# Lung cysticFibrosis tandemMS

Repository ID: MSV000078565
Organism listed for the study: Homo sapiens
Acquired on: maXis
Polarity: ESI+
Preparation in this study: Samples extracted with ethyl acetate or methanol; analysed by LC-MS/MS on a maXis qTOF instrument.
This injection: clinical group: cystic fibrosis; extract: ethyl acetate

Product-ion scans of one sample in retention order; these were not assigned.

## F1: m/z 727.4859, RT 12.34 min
{"ms2": [[139.071, 5], [158.960, 5], [226.951, 18], [235.006, 7], [248.953, 6], [271.994, 6], [293.797, 5], [311.183, 5], [331.179, 6], [365.275, 6], [411.964, 5], [430.918, 9], [433.308, 5], [435.082, 6], [461.849, 6], [471.567, 5], [507.811, 10], [649.928, 5], [657.002, 6], [657.358, 5], [660.870, 6], [684.448, 7], [685.436, 100], [686.443, 55], [687.446, 19], [688.447, 6], [693.938, 6], [725.459, 11]]}

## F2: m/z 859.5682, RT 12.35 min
{"ms2": [[158.962, 45], [184.078, 35], [201.078, 33], [226.950, 100], [244.923, 41], [314.187, 31], [317.213, 29], [325.164, 33], [398.350, 33], [413.124, 33], [425.237, 35], [429.375, 28], [430.912, 58], [441.296, 31], [517.038, 34], [521.949, 29], [537.905, 36], [626.075, 28], [720.004, 33], [792.581, 29], [795.634, 60], [796.647, 29], [837.866, 30], [841.740, 28], [856.133, 29], [856.669, 30], [857.464, 29], [857.545, 40]]}

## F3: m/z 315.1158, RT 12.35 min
{"ms2": [[122.095, 67], [123.104, 100], [240.167, 60], [247.955, 73], [248.090, 70], [269.993, 73], [298.161, 65], [312.370, 63], [313.105, 71], [313.134, 70], [313.162, 83], [313.190, 79], [313.236, 92]]}

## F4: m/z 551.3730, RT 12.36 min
{"ms2": [[142.057, 28], [198.183, 24], [208.891, 23], [226.961, 24], [239.040, 23], [239.089, 32], [243.117, 31], [247.120, 32], [254.241, 27], [264.303, 27], [298.343, 26], [311.302, 24], [351.014, 33], [385.229, 23], [411.956, 30], [414.245, 26], [422.342, 25], [443.342, 31], [465.244, 23], [467.278, 25], [478.544, 26], [481.264, 100], [481.306, 24], [485.020, 36], [530.836, 26], [549.289, 27], [549.343, 35], [549.409, 40]]}

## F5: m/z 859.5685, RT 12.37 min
{"ms2": [[158.962, 24], [184.075, 45], [205.945, 25], [217.101, 26], [226.951, 100], [257.114, 32], [339.998, 25], [366.931, 28], [375.756, 27], [380.957, 24], [404.932, 28], [422.087, 23], [423.041, 25], [430.934, 25], [441.919, 24], [472.401, 37], [502.227, 27], [511.899, 24], [584.886, 42], [587.550, 30], [641.531, 25], [643.462, 30], [690.645, 33], [721.853, 23], [767.478, 27], [825.010, 28], [857.200, 27], [857.606, 28]]}

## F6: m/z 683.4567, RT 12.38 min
{"ms2": [[167.059, 39], [175.094, 48], [177.111, 41], [200.100, 50], [221.076, 50], [223.086, 46], [226.947, 43], [305.162, 49], [319.221, 45], [401.931, 46], [416.974, 44], [433.345, 49], [440.205, 46], [443.266, 44], [495.261, 42], [516.861, 48], [578.274, 46], [578.723, 51], [594.324, 59], [604.886, 44], [607.384, 64], [613.339, 97], [636.295, 43], [645.926, 50], [663.445, 49], [679.423, 47], [680.496, 100], [681.419, 80]]}

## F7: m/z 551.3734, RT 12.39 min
{"ms2": [[147.080, 23], [158.966, 25], [160.992, 25], [197.981, 24], [224.116, 22], [264.270, 22], [298.350, 22], [323.268, 23], [348.948, 29], [380.134, 22], [453.341, 23], [459.291, 25], [467.243, 30], [475.453, 23], [481.262, 100], [482.271, 64], [483.137, 22], [484.265, 24], [490.925, 23], [504.271, 22], [506.255, 24], [514.832, 30], [518.309, 29], [531.371, 22], [536.529, 22], [536.981, 27], [549.309, 28], [549.841, 24]]}

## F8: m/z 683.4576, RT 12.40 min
{"ms2": [[109.097, 38], [140.086, 39], [215.083, 34], [239.969, 43], [257.228, 32], [265.966, 34], [311.210, 36], [358.938, 33], [419.228, 39], [430.919, 34], [451.539, 41], [473.352, 36], [480.988, 32], [482.923, 34], [496.154, 33], [551.312, 32], [557.570, 36], [569.362, 37], [594.742, 42], [613.340, 46], [614.366, 36], [615.498, 34], [619.537, 50], [658.425, 43], [664.447, 41], [679.534, 36], [680.706, 33], [681.428, 100]]}

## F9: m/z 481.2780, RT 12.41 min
{"ms2": [[97.038, 48], [129.064, 52], [129.985, 48], [141.167, 100], [171.019, 56], [209.033, 47], [216.916, 44], [226.954, 44], [244.944, 46], [254.143, 59], [297.145, 45], [311.927, 41], [315.249, 49], [315.277, 63], [317.794, 53], [330.039, 67], [345.138, 60], [356.800, 39], [384.354, 41], [411.108, 58], [425.171, 51], [439.133, 39], [441.024, 51], [441.303, 88], [455.139, 43], [479.231, 41], [479.366, 98], [479.401, 54]]}

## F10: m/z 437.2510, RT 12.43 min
{"ms2": [[129.990, 35], [136.005, 48], [158.960, 38], [185.078, 43], [198.954, 39], [221.101, 54], [230.922, 36], [231.094, 38], [236.020, 44], [236.815, 42], [241.195, 45], [242.798, 36], [242.919, 37], [249.025, 38], [304.977, 42], [311.292, 45], [313.271, 45], [372.225, 41], [374.304, 38], [381.225, 37], [381.304, 47], [395.021, 41], [432.290, 64], [433.230, 46], [434.166, 42], [435.228, 100], [435.280, 39], [435.330, 41]]}

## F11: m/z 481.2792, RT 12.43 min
{"ms2": [[107.050, 36], [127.150, 27], [148.083, 38], [148.934, 36], [149.019, 31], [166.091, 42], [217.019, 28], [259.109, 39], [266.884, 27], [283.178, 30], [345.224, 29], [348.206, 32], [362.695, 37], [379.154, 32], [403.732, 33], [412.122, 28], [441.294, 100], [441.342, 33], [442.298, 35], [443.300, 36], [474.172, 36], [479.232, 28], [479.297, 31], [479.417, 31]]}

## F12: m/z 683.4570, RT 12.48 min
{"ms2": [[185.070, 33], [209.014, 37], [225.046, 37], [226.950, 74], [230.136, 37], [237.185, 35], [243.955, 33], [281.042, 36], [281.185, 31], [325.066, 39], [341.007, 33], [359.277, 31], [362.940, 33], [387.219, 32], [417.697, 32], [455.275, 32], [495.259, 33], [546.482, 100], [547.490, 72], [552.364, 32], [601.359, 37], [613.344, 56], [617.500, 54], [619.521, 64], [619.619, 33], [650.430, 44], [679.578, 32], [681.454, 33]]}

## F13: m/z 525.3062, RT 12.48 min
{"ms2": [[122.099, 20], [169.019, 20], [173.018, 16], [208.195, 17], [233.240, 19], [238.257, 18], [250.254, 81], [251.255, 36], [255.260, 20], [255.932, 18], [256.265, 16], [256.964, 27], [257.101, 17], [267.915, 18], [268.265, 28], [321.079, 16], [358.143, 18], [456.222, 16], [456.326, 17], [476.477, 17], [488.477, 24], [506.491, 100], [507.494, 30], [508.502, 32], [520.259, 18], [522.267, 23], [523.301, 22], [523.606, 27]]}

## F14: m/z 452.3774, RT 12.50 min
{"ms2": [[113.132, 40], [127.149, 46], [205.075, 36], [216.934, 35], [226.942, 42], [247.964, 41], [275.163, 35], [281.161, 37], [291.975, 35], [302.740, 38], [314.984, 40], [323.118, 34], [375.370, 45], [381.290, 100], [382.302, 76], [383.161, 35], [385.162, 36], [385.994, 37], [392.166, 35], [393.201, 39], [405.031, 38], [409.335, 42], [419.757, 41], [443.140, 46], [449.212, 35], [449.364, 37], [450.187, 36], [450.381, 35]]}

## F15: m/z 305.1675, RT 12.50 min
{"ms2": [[129.989, 50], [197.975, 43], [217.171, 55], [220.169, 46], [279.051, 43], [303.101, 100], [303.126, 77]]}

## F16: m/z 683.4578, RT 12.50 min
{"ms2": [[147.065, 83], [158.964, 55], [190.934, 86], [205.083, 67], [218.916, 71], [252.139, 61], [257.099, 62], [257.142, 62], [265.967, 72], [276.971, 69], [345.027, 59], [345.888, 66], [362.938, 60], [430.037, 58], [438.378, 60], [446.459, 74], [466.297, 76], [469.919, 60], [479.967, 64], [496.269, 99], [502.979, 60], [547.484, 94], [548.484, 93], [613.342, 74], [615.490, 56], [623.512, 64], [667.599, 58], [680.475, 100]]}

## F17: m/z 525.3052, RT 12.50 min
{"ms2": [[151.969, 19], [164.916, 16], [167.072, 20], [226.948, 17], [250.255, 100], [255.136, 21], [264.269, 19], [295.108, 20], [325.095, 16], [362.913, 20], [381.220, 18], [389.311, 21], [409.250, 17], [426.185, 23], [430.780, 22], [437.446, 21], [451.348, 20], [455.321, 21], [488.468, 17], [489.489, 16], [506.490, 84], [507.497, 44], [511.906, 20], [522.275, 21], [522.349, 20], [522.471, 21], [522.588, 17], [523.262, 21]]}
